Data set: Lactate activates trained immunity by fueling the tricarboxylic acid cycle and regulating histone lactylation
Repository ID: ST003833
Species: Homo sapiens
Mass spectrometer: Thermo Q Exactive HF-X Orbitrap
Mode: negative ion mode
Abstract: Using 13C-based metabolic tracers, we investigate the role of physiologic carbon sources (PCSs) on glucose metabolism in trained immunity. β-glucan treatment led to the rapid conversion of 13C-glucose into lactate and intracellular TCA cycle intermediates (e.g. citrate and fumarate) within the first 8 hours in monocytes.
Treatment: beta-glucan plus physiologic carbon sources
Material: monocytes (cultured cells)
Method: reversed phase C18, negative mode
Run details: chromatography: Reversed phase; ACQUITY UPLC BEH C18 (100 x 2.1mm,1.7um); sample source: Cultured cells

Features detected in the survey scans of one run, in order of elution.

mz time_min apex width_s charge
436.2530 9.63 1.9e4 3 -
190.9285 9.63 1.7e4 7 -
377.2280 9.63 1.5e4 12 -
260.9577 9.63 1.5e4 4 -
356.9401 9.63 1.3e4 5 -
328.9454 9.63 1.3e4 4 -
457.2357 9.63 1.2e4 2 -
238.9316 9.63 1.2e4 4 -
132.9426 9.63 1.1e4 18 -
455.1633 9.63 1.1e4 2 -
125.0010 9.63 1.0e4 14 -
152.9782 9.63 9.8e3 4 -
469.2654 9.64 1.5e5 12 1
75.0087 9.64 9.2e4 87 -
168.9488 9.64 5.6e4 37 -
321.2434 9.64 3.9e4 4 -
423.2600 9.64 2.6e4 9 -
157.0119 9.64 2.5e4 6 -
377.2315 9.64 1.7e4 3 -
668.5757 9.64 1.4e4 11 -
126.9051 9.64 1.1e4 32 -
759.5274 9.64 1.1e4 6 1
450.2622 9.65 2.0e5 3 1
645.3053 9.65 1.5e5 3 1
377.2586 9.65 9.6e4 11 -
421.2987 9.65 5.9e4 11 1
705.5548 9.65 4.5e4 12 1
433.2358 9.65 4.2e4 3 -
435.2513 9.65 3.6e4 3 -
457.2462 9.65 3.0e4 13 -
747.5673 9.65 2.1e4 17 -
880.6103 9.65 2.0e4 34 -
645.5328 9.65 1.8e4 7 -
518.2488 9.65 1.7e4 2 -
398.2700 9.65 1.7e4 3 -
606.3022 9.65 1.6e4 3 -
145.0983 9.65 1.5e4 45 -
377.2380 9.65 1.3e4 7 -
625.4519 9.65 1.3e4 13 -
309.2435 9.65 1.1e4 9 -
